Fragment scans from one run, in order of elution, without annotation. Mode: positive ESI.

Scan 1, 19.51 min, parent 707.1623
above 60% of base peak: 707.1679. 25-60%: 705.4818. 5-25%: 705.1953,704.4641,703.2601,690.0010,673.4858,673.4496,672.9382,672.4472,388.2758,373.1046,339.2841,336.2510,226.9472,158.9651,146.9789,136.0655.

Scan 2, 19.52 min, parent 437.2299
above 60% of base peak: 437.2341. 5-25%: 435.3560,434.3598,419.3348,393.2016,385.3204,371.1957,360.1433,358.3665,357.3548,347.2560,339.0562,307.7569,301.2932,250.1042,164.9170,97.0482,96.9443.

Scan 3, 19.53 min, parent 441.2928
above 60% of base peak: 441.2978. 5-25%: 439.4144,438.2397. below 5%: 439.7691,439.3611,438.7763,438.3929,437.2226,423.3367,371.1529,357.1463,354.2975,316.1692,196.2449,181.1154,173.0248,149.1270,109.0985.

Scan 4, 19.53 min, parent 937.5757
above 60% of base peak: 937.5831. 5-25%: 881.5944,775.5414,770.8380,682.3378,669.1901,659.3593,498.9048,455.2886,441.2884,371.9055,371.1613,365.0932,301.1309,273.2644,226.9525,158.9631,50.0340.

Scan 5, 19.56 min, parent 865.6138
above 60% of base peak: 865.6171. 5-25%: 862.6219,780.6085,736.0585,706.5899,593.2633,448.2833,442.3016,441.2933,438.1811,435.3158,433.9330,433.2948,329.2515,321.3290,315.1651,285.0663,226.9502.

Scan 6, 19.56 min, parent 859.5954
above 60% of base peak: 441.2967. 25-60%: 442.3001. 5-25%: 857.5425,855.1843,494.4328,473.3180,449.4050,433.3238,401.3030,391.2590,373.3428,362.9347,354.2154,294.9409,251.0465,243.9403,226.9508,167.1123.

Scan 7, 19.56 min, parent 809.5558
above 60% of base peak: 441.3006. 25-60%: 442.2996. 5-25%: 809.5568,807.6030,807.5237,806.5705,672.9493,401.3022,391.2676,390.3654,389.3044,317.1470,315.1654,265.9597,226.9510,217.1117,158.9613,150.1278.

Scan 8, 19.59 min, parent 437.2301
above 60% of base peak: 437.2340. 5-25%: 413.1625,408.3823,372.1581,371.1685,360.4041,358.1518,357.3552,353.3312,321.8677,315.1534,314.1269,302.9711,285.1400,225.0160,217.1066,204.1068,171.0095.

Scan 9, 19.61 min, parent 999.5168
above 60% of base peak: 931.5422. 25-60%: 933.5554,932.5452. 5-25%: 999.5137,953.5729,934.5446,914.8444,895.3779,865.6129,693.2950,681.3591,654.2957,653.3088,457.2070,430.9019,347.0898,227.9549,226.9516.

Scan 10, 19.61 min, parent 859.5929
above 60% of base peak: 441.2967. 25-60%: 442.3025. 5-25%: 859.5958,557.3754,444.2825,443.2973,362.9399,316.1415,267.1145,162.9907,158.9680. below 5%: 507.2751,379.7235,367.2001,362.8423,315.1565,217.1100,168.8435.

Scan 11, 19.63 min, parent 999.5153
above 60% of base peak: 931.5413. 25-60%: 932.5412. 5-25%: 937.5793,933.5402,769.4845,653.3164,468.3960,461.1287,430.8929,417.4027,402.3130,401.9361,371.0975,360.0239,265.9711,226.9480,187.1033,49.9821.

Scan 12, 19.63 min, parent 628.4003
above 60% of base peak: 628.4092. 5-25%: 626.3864,625.4908,625.4417,625.3932,587.3586,562.3826,557.4563,487.3785,483.3576,477.3081,413.2896,362.9225,357.1673,341.3557,217.1054,177.1179,177.0861.

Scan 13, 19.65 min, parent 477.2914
above 60% of base peak: 475.3206,475.1055,461.4286,421.3559,217.1001. 25-60%: 474.8142,474.3034,473.9149,462.4736,462.4221,440.3908,401.9597,322.3295,302.2022,249.2454,213.0835,111.0802,85.0260.

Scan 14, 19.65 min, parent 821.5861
above 60% of base peak: 821.5924. 5-25%: 778.9729,633.6183,594.3368,588.3738,465.2286,453.2689,401.3016,391.3090,381.2890,362.9119,345.2408,330.2411,315.1504,289.1125,257.7505,247.0413,158.9596.

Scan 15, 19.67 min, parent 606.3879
above 60% of base peak: 606.3879. 25-60%: 604.4052,173.0796. 5-25%: 604.5787,603.4866,603.3992,567.4594,537.3547,510.3073,469.9218,455.2660,401.2609,311.2048,305.9255,305.1984,265.9581,203.8816,197.0453.

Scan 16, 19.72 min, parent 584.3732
above 60% of base peak: 584.3798. 5-25%: 582.4066,451.2086,226.9488,217.1001. below 5%: 581.9189,581.8925,581.3859,581.3747,539.8918,450.3117,432.9460,371.2413,321.2142,310.9246,235.1653,221.1660,158.9615.

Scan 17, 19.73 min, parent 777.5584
above 60% of base peak: 777.5638. 25-60%: 775.5276. 5-25%: 774.5778,760.7600,554.3796,495.2913,474.4002,441.2970,381.2887,371.1583,362.9239,349.2241,301.2111,261.1392,243.9419,226.9490,184.0714,146.9763.

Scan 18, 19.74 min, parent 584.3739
above 60% of base peak: 584.3788. 5-25%: 582.4129,581.8936,554.8720,540.3129,451.2050,446.8945,430.9129,395.3353,378.3583,315.2213,305.1817,261.1264,226.9495,217.1045,193.0901,169.0370,139.0345.

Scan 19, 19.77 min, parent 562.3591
above 60% of base peak: 562.3653. 5-25%: 560.3993,559.5175,559.3863,430.9084,425.1378,362.9261,357.1443,294.9363,226.9510,158.9592. below 5%: 523.1573,521.3425,495.0782,469.0012,388.7972,317.7740,224.8605.

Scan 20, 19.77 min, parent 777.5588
above 60% of base peak: 777.5639. 25-60%: 775.5255,226.9510. 5-25%: 693.4972,551.2770,541.7433,522.3091,510.2364,498.8977,495.2885,464.3575,436.1574,406.3268,362.9287,330.2050,318.1858,315.2140,253.1032.

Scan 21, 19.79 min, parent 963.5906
above 60% of base peak: 963.6003. 25-60%: 226.9475. 5-25%: 684.3619,666.9111,619.2276,525.3818,498.8917,452.2487,441.2980,439.8401,362.9244,352.8828,315.2189,234.9581,221.0912,217.1015,173.0850,63.9599.

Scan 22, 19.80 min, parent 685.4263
above 60% of base peak: 685.4335. 25-60%: 226.9542. 5-25%: 683.3903,681.5626,665.4759,650.7880,618.4058,617.5070,548.5286,540.3587,416.2470,379.9205,347.9759,343.1217,329.2259,217.1047,173.0771,135.0227.

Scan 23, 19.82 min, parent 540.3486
above 60% of base peak: 540.3547. 5-25%: 538.3726,537.3325,442.2921,441.3011,336.9113,265.9608,226.9521,158.9586. below 5%: 497.9829,424.4073,417.7298,307.8087,297.1440,294.9402,177.1037,132.9857,50.0255.

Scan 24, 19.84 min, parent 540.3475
above 60% of base peak: 540.3533. 5-25%: 537.5546,537.4623,503.8234,491.1449,479.3483,442.3021,441.3397,441.2920,401.9201,394.9952,320.8578,305.1123,267.9634,265.9656,226.9476,200.9544,158.9663.

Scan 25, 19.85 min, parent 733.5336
above 60% of base peak: 733.5430. 25-60%: 226.9507. 5-25%: 716.4479,702.8690,690.8845,663.3945,615.8047,591.5309,503.3499,451.3093,451.0852,430.9176,252.9039,238.7686,180.0802,158.9634,140.0644,129.9825.

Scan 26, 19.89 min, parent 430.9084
above 60% of base peak: 226.9502. 5-25%: 414.3623,391.2589,362.9243,319.2639,312.3069,234.0872,227.9823,227.0126,181.1884,174.0269,164.8434,163.1510,160.9644,158.9642,128.1424,123.1143,58.0755.

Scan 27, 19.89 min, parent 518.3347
above 60% of base peak: 518.3412. 5-25%: 516.3537,515.4989,515.3782,515.1781,507.3475,477.3245,475.3046,461.3408,398.1518,294.9231,229.1016,226.9564,207.1414,200.9493,199.1729,177.0490,158.9706.

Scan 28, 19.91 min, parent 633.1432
above 60% of base peak: 633.1456. 25-60%: 430.9134,362.9216,226.9499. 5-25%: 631.4296,631.1605,620.6051,620.1589,568.4428,562.4985,562.4726,498.9038,424.6581,363.9363,333.7083,226.0501,173.0763,158.9632.

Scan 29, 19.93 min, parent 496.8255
above 60% of base peak: 226.9505. 25-60%: 496.8279,362.9218,158.9599. 5-25%: 494.5582,494.3659,493.4370,448.1143,441.2993,430.9134,427.1267,294.9420,294.1465,292.9224,227.9545,166.0871,159.0378,144.0784.

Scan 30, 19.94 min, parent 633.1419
above 60% of base peak: 633.1477. 25-60%: 226.9483. 5-25%: 631.4387,562.4850,498.9066,430.9074,362.9272,294.9316,173.0777,158.9605. below 5%: 507.8911,433.2474,379.9076,350.3885,320.2404,223.0669,135.1171,103.0556.

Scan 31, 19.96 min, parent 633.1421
above 60% of base peak: 633.1502,226.9503. 25-60%: 430.9132,362.9195,158.9630. 5-25%: 631.4185,629.5763,566.8800,562.4644,531.4890,498.9053,388.4438,373.0995,343.1322,279.2184,265.9631,251.1247,206.1332.

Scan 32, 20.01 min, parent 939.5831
above 60% of base peak: 939.5935. 25-60%: 226.9500. 5-25%: 937.7562,937.4970,566.8882,540.8970,521.4391,508.4901,498.8966,480.4463,477.2103,441.2932,430.9176,341.2444,331.9331,256.9593,254.9659,158.9612.

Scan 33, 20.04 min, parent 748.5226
above 60% of base peak: 748.5321. 5-25%: 746.0009,730.5159,709.3812,677.5372,616.4975,611.0341,469.9381,446.9113,413.1428,378.9518,362.9198,275.9264,270.9698,227.9564,226.9485,199.2399,155.1862.

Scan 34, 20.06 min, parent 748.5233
above 60% of base peak: 748.5315. 5-25%: 685.4224,615.0864,442.2846,430.9069,395.1688,362.9294,285.1394,226.9439,158.9737,129.9868,123.1225. below 5%: 611.1207,590.3061,568.4673,461.2357,228.9588,227.9475.

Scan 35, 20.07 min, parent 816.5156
above 60% of base peak: 748.5290. 25-60%: 749.5295. 5-25%: 814.5562,813.5294,750.5396,745.4997,505.9559,477.9396,338.1546,243.0965,242.9263,226.9480,220.0011,174.9345,158.9592,151.1264,150.1298,103.1366.

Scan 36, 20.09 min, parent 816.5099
above 60% of base peak: 748.5242. 25-60%: 749.5317,158.9644. 5-25%: 751.5393,750.5377,566.8806,563.2847,471.7452,425.3212,418.3433,378.8994,375.1429,362.9217,334.9808,311.2642,226.9488,153.1392,121.0966.

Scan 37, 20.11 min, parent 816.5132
above 60% of base peak: 748.5251. 25-60%: 749.5331. 5-25%: 769.3737,750.5425,750.5050,702.1390,610.3621,591.4710,491.3022,363.9557,362.9361,343.1242,293.6815,258.9047,158.9587,150.1299,135.1055,109.8583.

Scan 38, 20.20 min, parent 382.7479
above 60% of base peak: 382.7531. 5-25%: 374.2459,368.8987,364.2573,363.1603,359.7351,359.1811,351.1951,349.6712,344.2473,343.1234,334.1450,295.1239,267.1271,255.9933,250.2524,214.9195,163.1440.

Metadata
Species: Peltigera hymenina (lichen)
MS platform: maXis
Method: UHPLC C18, Maxis Q-TOF, positive ESI
Extract: 50:50 acetonitrile/water
Material: lichen surface scrape
Dataset: Peltigera sp Lichen Average Surface Scrape
